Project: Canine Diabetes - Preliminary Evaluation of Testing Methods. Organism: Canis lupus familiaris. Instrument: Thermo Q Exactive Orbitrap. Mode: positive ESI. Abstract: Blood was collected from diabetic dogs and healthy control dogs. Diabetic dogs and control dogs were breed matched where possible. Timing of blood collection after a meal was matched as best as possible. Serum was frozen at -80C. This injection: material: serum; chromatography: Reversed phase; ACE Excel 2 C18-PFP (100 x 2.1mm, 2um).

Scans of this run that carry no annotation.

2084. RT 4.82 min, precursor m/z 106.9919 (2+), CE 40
56.9652|7 60.9580|16 60.9863|4 71.9295|5 78.9970|11 79.0543|17
88.9527|38 88.9906|5 97.0076|100 97.5283|3 104.2292|3 124.9739|5
125.0116|9 134.0292|3

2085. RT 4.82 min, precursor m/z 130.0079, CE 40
55.0546|3 56.9651|31 67.0546|2 83.0494|3 84.9597|100 88.9527|10
97.0078|30 102.9704|23 107.0009|4 120.0241|2 120.9808|16

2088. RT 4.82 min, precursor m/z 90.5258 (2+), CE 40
56.9651|100 58.5049|6 67.5100|40 76.5151|54 79.0179|8 85.5206|9
88.0232|11

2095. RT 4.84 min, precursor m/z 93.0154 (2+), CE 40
52.6444|4 53.3217|4 56.9651|85 57.0338|9 60.9580|100 67.5100|6
69.5067|30 75.0262|18 78.5116|53 81.0144|5 81.4374|4 84.9596|35
90.0199|6 91.0099|8 102.9705|10 108.2948|4 140.7803|4 166.7051|4

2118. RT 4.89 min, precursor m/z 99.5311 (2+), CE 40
56.9651|100 58.5048|6 60.9866|2 67.5100|35 71.0492|6 72.0445|8
76.5151|57 78.9970|4 79.0177|22 85.5204|12 88.0232|36 97.0078|22
97.0286|4

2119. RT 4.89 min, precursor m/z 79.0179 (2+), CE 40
56.9651|100 58.5049|6 67.5100|41 74.9756|2 76.5151|46 79.0177|3
85.5204|7

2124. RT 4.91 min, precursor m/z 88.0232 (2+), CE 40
56.9651|100 58.5048|5 67.5100|38 76.5152|51 79.0179|7 85.5206|10
88.0233|9

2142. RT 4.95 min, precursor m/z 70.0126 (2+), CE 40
56.9651|100 67.5099|45 76.5152|48 82.5434|2 85.5207|4 89.4672|3
134.3104|2

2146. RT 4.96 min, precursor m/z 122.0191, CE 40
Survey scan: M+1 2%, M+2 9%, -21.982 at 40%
56.9651|22 61.0399|11 78.9969|4 84.9597|100 95.0488|3 97.0078|15
99.0029|4 102.9702|24 105.0033|7 122.0192|32

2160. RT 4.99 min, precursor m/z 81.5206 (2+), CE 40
56.9651|100 58.5048|5 60.9580|15 67.5100|36 69.5068|6 76.5151|49
78.5116|8 85.5207|11 97.0075|2

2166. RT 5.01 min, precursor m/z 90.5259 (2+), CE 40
56.9651|100 58.5049|6 67.5100|43 74.9755|2 76.5151|56 79.0179|9
85.5206|8 88.0231|11

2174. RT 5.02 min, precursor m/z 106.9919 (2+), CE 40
52.7638|2 54.0761|2 56.9650|10 60.9580|15 71.9294|3 78.9970|9
79.0543|22 88.9527|26 97.0078|100 124.0147|4 125.0110|10 125.9609|4
134.8540|3 160.3690|3 214.1144|3

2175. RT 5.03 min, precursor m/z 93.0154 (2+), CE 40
52.9318|4 53.1425|4 56.9651|91 57.0338|9 60.5012|7 60.9580|100
69.5066|50 75.0259|24 76.5154|10 78.5117|60 81.0145|7 84.9597|45
87.5170|7 90.0199|6 91.0102|12 102.9701|9 141.9083|5 181.3064|4

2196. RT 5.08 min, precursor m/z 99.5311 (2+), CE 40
56.9651|100 58.5049|8 60.9867|2 67.5101|40 72.0446|7 76.5151|57
77.0129|4 79.0179|25 85.5206|15 88.0231|32 97.0077|23 97.0285|5

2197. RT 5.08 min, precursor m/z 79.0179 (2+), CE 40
56.9651|100 58.5048|6 67.5100|41 76.5152|42 85.5205|5

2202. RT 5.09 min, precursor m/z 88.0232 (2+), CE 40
56.9651|100 58.5048|7 67.5100|32 70.0651|3 74.9757|2 76.5152|51
79.0179|7 85.5206|9 86.0181|3 88.0233|10

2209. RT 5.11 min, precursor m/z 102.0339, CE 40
55.0546|3 56.9651|61 60.0447|5 71.9520|3 79.0179|5 84.9597|100
85.0285|3 88.0231|6

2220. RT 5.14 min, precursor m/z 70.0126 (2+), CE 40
56.9651|100 67.1446|2 67.5100|34 76.5152|44 85.5207|4

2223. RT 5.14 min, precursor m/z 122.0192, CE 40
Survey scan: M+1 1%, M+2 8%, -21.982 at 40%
56.9650|22 61.0400|14 84.9597|100 85.9631|3 97.0077|13 99.0033|3
102.9703|24 105.0035|6 122.0195|24

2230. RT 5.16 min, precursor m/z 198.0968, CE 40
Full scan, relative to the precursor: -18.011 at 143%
55.2284|24 83.8279|21 85.0286|25 118.6652|22 138.6284|22 174.9850|100

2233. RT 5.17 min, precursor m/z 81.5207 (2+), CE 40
53.0390|5 56.9651|100 58.5048|7 60.9580|22 67.5100|47 69.5065|7
74.9754|3 76.5151|57 78.5118|11 85.5204|10

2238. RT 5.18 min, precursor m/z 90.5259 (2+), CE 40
56.9651|100 58.5048|7 67.5100|41 76.5151|51 79.0179|8 85.5204|9
88.0232|12

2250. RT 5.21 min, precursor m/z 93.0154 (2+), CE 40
56.9651|100 57.0338|12 60.9580|99 61.1188|5 69.5065|45 75.0257|6
76.5151|6 78.5117|73 81.0003|6 81.0139|5 84.9599|41 90.0192|6
91.0099|8 100.0154|6 102.9705|7 174.3028|5

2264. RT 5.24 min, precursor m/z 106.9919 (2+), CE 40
52.5991|2 52.6140|3 56.9650|14 60.9580|17 67.9793|2 68.9519|2
78.9972|6 79.0543|18 87.9934|2 88.9527|25 94.7037|2 97.0078|100
117.5280|2 119.4362|2 125.0116|10 150.7414|2

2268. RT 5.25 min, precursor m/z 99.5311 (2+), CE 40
56.9651|100 58.5049|9 67.5100|39 71.0492|3 72.0443|8 76.5151|55
78.9970|4 79.0179|28 85.5206|13 88.0231|34 97.0077|24 97.0285|4

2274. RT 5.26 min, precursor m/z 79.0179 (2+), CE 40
56.9651|100 58.5049|7 67.5100|41 76.5153|41 85.5207|6 88.0233|2

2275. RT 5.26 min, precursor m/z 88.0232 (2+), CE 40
56.9651|100 58.5048|6 67.5100|40 70.0651|3 76.5152|45 79.0179|8
85.5205|8 88.0231|10

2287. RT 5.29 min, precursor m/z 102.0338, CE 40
55.0546|3 56.9651|60 60.0448|5 71.9520|2 79.0179|4 84.9597|100
85.0284|3 88.0232|4

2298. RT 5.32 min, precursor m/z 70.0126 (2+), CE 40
56.9651|100 67.5100|46 76.5151|50 85.5203|4 89.3649|3 103.5059|3
113.7057|3

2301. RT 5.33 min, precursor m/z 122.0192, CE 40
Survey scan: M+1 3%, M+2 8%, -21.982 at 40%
56.9651|25 61.0398|15 84.9597|100 85.9632|3 97.0077|13 99.0029|3
102.9704|30 105.0031|7 122.0192|28

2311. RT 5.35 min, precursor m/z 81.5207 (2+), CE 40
53.0389|2 56.9652|100 58.5049|8 60.9581|17 67.5101|46 69.5065|9
76.5151|52 78.5117|7 85.5206|5 97.0075|3

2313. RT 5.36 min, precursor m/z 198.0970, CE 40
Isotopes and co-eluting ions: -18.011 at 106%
97.0279|21 122.9007|24 166.8083|24 174.9847|100

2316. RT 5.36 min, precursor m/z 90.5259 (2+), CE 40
56.9651|100 58.5048|6 67.5100|41 74.9755|2 76.5151|52 79.0179|8
85.5206|8 88.0232|10

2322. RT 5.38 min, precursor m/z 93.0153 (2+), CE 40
56.9651|91 57.0340|5 60.9581|100 67.5102|8 67.5924|4 69.5066|35
75.0263|17 76.9111|4 78.5118|52 81.0142|6 84.9597|37 87.5170|7
90.0195|7 91.0103|5 102.9705|7 132.3865|4 180.5917|5 180.9224|4

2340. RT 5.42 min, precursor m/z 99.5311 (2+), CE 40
56.9651|100 58.5048|7 60.9869|2 67.5100|46 71.0494|5 72.0445|10
76.5151|71 77.0127|2 78.9971|7 79.0179|22 83.0129|2 85.5206|12
88.0232|36 97.0077|24 97.0286|2

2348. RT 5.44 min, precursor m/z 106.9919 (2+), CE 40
56.9651|14 60.9578|16 61.5209|3 62.3582|3 65.0055|3 71.9295|3
78.9970|5 79.0543|20 79.2958|3 84.0148|4 88.9526|29 88.9863|4
97.0078|100 114.1871|3 125.0112|7 125.9603|5 145.7630|3 162.5896|3

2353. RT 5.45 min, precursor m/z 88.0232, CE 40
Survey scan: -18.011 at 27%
56.9651|100 60.0447|2 77.0127|2 79.0179|7 88.0233|8

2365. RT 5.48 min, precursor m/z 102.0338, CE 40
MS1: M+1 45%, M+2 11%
55.0546|3 56.9651|69 57.0339|2 60.0447|7 60.9580|2 71.9518|2
79.0180|4 84.9597|100 85.0285|4 88.0231|8

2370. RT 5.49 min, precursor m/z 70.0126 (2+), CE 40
50.3411|2 56.9651|100 67.5100|42 76.5152|44 85.5206|3 91.0366|2
124.1188|3 130.4993|2 132.9449|3

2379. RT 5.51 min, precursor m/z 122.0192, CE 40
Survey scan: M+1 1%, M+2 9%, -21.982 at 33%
56.9651|24 61.0399|15 84.9598|100 95.0488|4 97.0078|17 102.9704|27
105.0031|7 122.0192|37

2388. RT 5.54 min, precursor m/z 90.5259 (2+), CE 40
56.9651|100 58.5048|7 67.5100|42 76.5151|55 79.0179|7 85.5206|9
88.0231|11

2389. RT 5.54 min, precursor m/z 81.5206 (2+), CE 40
56.9651|100 58.5048|5 60.9581|16 67.5101|39 69.5067|6 76.5151|49
78.5117|6 85.5206|9

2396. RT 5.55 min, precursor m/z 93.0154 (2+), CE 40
56.9651|76 57.0338|8 58.5332|3 60.9580|100 69.5066|37 75.0261|6
76.5151|8 78.5118|60 81.0140|4 84.9596|29 90.0199|4 102.9700|6
127.5738|3 134.5543|4

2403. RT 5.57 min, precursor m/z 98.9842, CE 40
56.9651|100 71.0492|5 77.0127|3 78.9970|6 79.0179|25 88.0232|29
97.0078|19 97.0282|3 98.9841|49

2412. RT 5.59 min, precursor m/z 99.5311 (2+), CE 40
56.9651|100 58.5048|9 67.5100|39 71.0493|3 72.0445|4 76.5153|52
77.0131|3 79.0179|23 85.5206|11 88.0232|30 97.0076|9 97.0286|4

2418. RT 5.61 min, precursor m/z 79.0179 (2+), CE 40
56.9651|100 58.5048|6 67.5100|39 74.9756|2 76.5152|47 85.5205|6
88.0236|2

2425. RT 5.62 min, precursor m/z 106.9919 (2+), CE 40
56.9651|18 60.9578|10 65.0057|20 78.2816|5 79.0543|20 79.6243|5
84.0147|7 88.9527|32 95.0491|5 97.0077|100 104.1757|4 125.0111|9
125.9609|8 130.8522|5

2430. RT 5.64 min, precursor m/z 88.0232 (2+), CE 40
56.9651|100 58.5048|6 67.5100|34 76.5152|49 77.0129|4 79.0180|6
85.5205|11 88.0233|10

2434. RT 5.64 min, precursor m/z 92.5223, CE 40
53.0091|3 56.9652|57 57.0336|11 58.9612|13 59.9611|3 60.9580|100
81.0141|3 83.9213|2 84.9596|23 90.0195|6 90.9707|3

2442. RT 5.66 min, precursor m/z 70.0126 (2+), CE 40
56.9651|100 58.5048|8 67.5100|36 76.5153|52 85.5204|4 109.6898|2

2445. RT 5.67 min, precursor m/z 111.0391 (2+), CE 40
55.0545|11 56.9652|100 58.5048|5 67.5101|43 68.0494|2 69.0697|2
70.0124|11 70.8261|3 76.5152|45 77.0127|3 79.0179|49 79.5199|3
85.5203|13 87.0041|4 88.0232|60 97.0092|4 97.0282|5 107.8318|2

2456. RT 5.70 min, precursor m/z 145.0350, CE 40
56.9651|15 84.9597|100 85.0285|3 97.0078|8 99.0029|3 102.9704|28
116.9660|6 120.9808|14 122.0191|24

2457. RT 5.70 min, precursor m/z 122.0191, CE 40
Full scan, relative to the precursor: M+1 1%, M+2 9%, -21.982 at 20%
56.9651|33 60.9865|2 61.0398|20 78.9970|8 79.0179|7 84.9597|74
88.0232|11 97.0078|45 99.0032|7 102.9702|19 105.0035|6 122.0192|100

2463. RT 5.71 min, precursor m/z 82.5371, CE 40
55.0546|7 56.9651|99 58.9610|2 58.9982|2 60.0218|7 68.0120|2
71.0291|100 72.0280|4 80.0344|39

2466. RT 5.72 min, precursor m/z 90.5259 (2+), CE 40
56.9651|100 58.5049|7 67.5100|42 76.5151|56 79.0178|6 85.5204|8
88.0232|12

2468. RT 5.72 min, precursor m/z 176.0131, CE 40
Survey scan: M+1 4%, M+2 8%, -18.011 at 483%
55.9348|62 71.0083|5 72.9370|20 78.9408|6 78.9970|12 90.9476|13
93.9604|6 97.0077|58 99.0766|6 106.9920|13 125.0022|100 128.9508|9
146.9614|24 152.8108|5 153.9560|10 155.0114|6 158.0038|7 176.0128|6

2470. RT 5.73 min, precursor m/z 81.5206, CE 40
56.9651|100 60.9581|10 71.0291|10 74.9754|4

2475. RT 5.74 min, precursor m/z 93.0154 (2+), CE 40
56.9651|43 57.0338|7 60.5014|2 60.9581|100 64.2798|3 67.5102|5
69.5065|48 71.0292|26 75.0263|3 78.5118|50 80.0346|12 81.0142|6
84.9596|26 87.5169|4 90.0199|5 102.9700|4 114.2603|3 146.6084|3

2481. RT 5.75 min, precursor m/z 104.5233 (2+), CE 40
56.9651|100 58.0655|43 60.0810|19 60.9580|34 61.0398|21 67.5100|30
69.5065|10 76.5151|35 78.5120|5 79.0178|8 84.9597|43 86.9928|10
88.0235|8 90.0196|11 91.0102|11 102.9700|8 123.0140|24 134.5270|6

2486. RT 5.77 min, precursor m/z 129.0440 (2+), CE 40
55.0546|40 56.9651|64 67.5100|9 76.5154|10 78.9967|7 83.0491|19
83.0605|5 83.0857|9 84.0446|8 86.9925|7 88.9528|16 97.0077|100
97.9915|7 100.0248|8 105.0035|24 116.0023|7 118.0348|18 123.0140|7
